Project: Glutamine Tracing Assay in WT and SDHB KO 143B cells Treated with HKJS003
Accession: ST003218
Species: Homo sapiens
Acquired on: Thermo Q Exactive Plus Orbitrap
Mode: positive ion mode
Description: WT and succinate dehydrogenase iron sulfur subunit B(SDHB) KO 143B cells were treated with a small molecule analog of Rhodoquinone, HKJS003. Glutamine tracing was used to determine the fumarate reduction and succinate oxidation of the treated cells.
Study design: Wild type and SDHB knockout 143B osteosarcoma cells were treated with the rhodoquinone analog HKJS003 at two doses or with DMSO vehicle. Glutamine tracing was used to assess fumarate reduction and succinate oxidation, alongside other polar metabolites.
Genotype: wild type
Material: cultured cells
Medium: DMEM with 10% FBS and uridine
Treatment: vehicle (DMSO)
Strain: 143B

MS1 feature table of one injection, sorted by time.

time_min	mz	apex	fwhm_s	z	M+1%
9.68	416.861	1.7e5	14	-	-
9.68	261.030	7.5e4	11	-	-
9.68	501.062	6.5e4	10	-	-
9.68	235.005	6.3e4	14	-	-
9.68	638.928	5.9e4	10	-	-
9.68	179.049	5.6e4	53	-	-
9.68	272.053	5.0e4	6	-	-
9.68	324.014	4.2e4	16	-	-
9.68	145.142	3.7e4	26	-	-
9.68	196.133	3.5e4	17	-	-
9.68	206.118	3.3e4	10	-	-
9.70	376.971	3.5e5	14	-	-
9.70	267.065	3.3e5	13	-	-
9.70	322.016	2.9e5	17	-	-
9.70	336.894	2.1e5	17	-	-
9.70	279.992	1.9e5	13	-	-
9.70	461.918	1.6e5	16	-	-
9.70	306.095	1.5e5	20	-	-
9.70	98.985	1.4e5	22	-	-
9.70	358.876	1.3e5	23	-	-
9.70	474.948	1.1e5	14	1	41
9.70	398.953	1.0e5	14	-	-
9.70	256.928	9.3e4	17	-	-
9.70	108.058	6.4e4	57	-	-
9.70	614.882	4.0e4	7	-	-
9.70	232.170	3.5e4	10	-	-
9.73	262.140	2.2e5	14	-	-
9.73	438.843	1.6e5	17	-	-
9.73	378.966	1.4e5	17	-	-
9.73	135.081	5.8e4	32	-	-
9.73	184.048	5.1e4	6	-	-
9.73	149.096	4.5e4	30	-	-
9.73	70.049	4.0e4	10	-	-
9.73	335.932	3.9e4	19	-	-
9.73	400.949	3.8e4	11	-	-
9.73	169.097	3.5e4	7	-	-
9.75	414.884	1.1e5	20	-	-
9.75	456.841	4.8e4	17	-	-
9.75	377.229	4.7e4	11	-	-
9.75	152.100	4.3e4	43	-	-
9.75	105.070	3.8e4	14	-	-
9.75	116.053	3.8e4	14	-	-
9.75	107.086	3.6e4	10	-	-
9.78	316.127	3.1e5	13	-	-
9.78	131.118	2.5e5	20	-	-
9.78	310.113	1.5e5	12	-	-
9.78	261.037	1.4e5	16	-	-
9.78	311.110	1.0e5	12	-	-
9.78	304.162	8.3e4	14	-	-
9.78	313.123	7.7e4	12	-	-
9.78	120.966	7.3e4	17	-	-
9.78	381.952	6.2e4	19	-	-
9.78	436.866	5.0e4	13	-	-
9.78	236.165	4.5e4	10	-	-
9.78	418.843	4.2e4	14	-	-
9.78	225.016	3.7e4	9	-	-
9.80	243.027	2.8e5	17	-	-
9.80	314.120	8.1e4	9	-	-
9.80	298.117	6.8e4	13	-	-
9.80	373.912	3.1e4	7	-	-
9.82	315.130	3.6e5	12	-	-
9.82	219.005	6.0e4	9	-	-
9.82	211.096	5.4e4	10	-	-
9.82	167.118	5.4e4	82	-	-
9.82	314.269	5.3e4	12	-	-
9.82	87.045	4.8e4	39	-	-
9.82	379.916	3.9e4	10	-	-
9.82	570.458	3.5e4	16	-	-
9.85	205.082	1.5e5	13	-	-
9.85	297.120	7.8e4	10	-	-
9.85	210.099	6.4e4	9	-	-
9.85	336.105	5.2e4	10	-	-
9.85	118.082	5.1e4	179	-	-
9.85	213.185	4.7e4	27	-	-
9.85	122.060	3.7e4	10	-	-
9.87	529.988	1.5e5	22	-	-
9.87	130.154	1.1e5	42	-	-
9.87	273.037	1.0e5	13	-	-
9.90	276.155	1.6e5	13	-	-
9.90	97.029	1.2e5	9	-	-
9.90	725.926	9.5e4	17	-	-
9.90	214.180	4.2e4	33	-	-
9.90	82.014	4.0e4	10	-	-
9.90	149.082	4.0e4	9	-	-
9.90	152.118	3.5e4	12	-	-
9.92	510.994	1.9e5	14	1	40
9.92	627.950	1.8e5	17	1	37
9.92	438.379	7.2e4	204	-	-
9.92	207.998	5.7e4	13	-	-
9.92	310.087	5.0e4	30	-	-
9.92	272.222	4.6e4	19	-	-
9.92	172.112	4.5e4	13	-	-
9.92	149.060	4.0e4	23	-	-
9.92	100.040	3.6e4	13	-	-
9.94	553.061	2.1e5	17	1	23
9.94	260.197	9.6e4	13	-	-
9.94	91.055	8.2e4	30	-	-
9.94	546.999	6.7e4	14	-	-
9.94	133.086	6.3e4	69	-	-
9.94	159.100	5.8e4	16	-	-
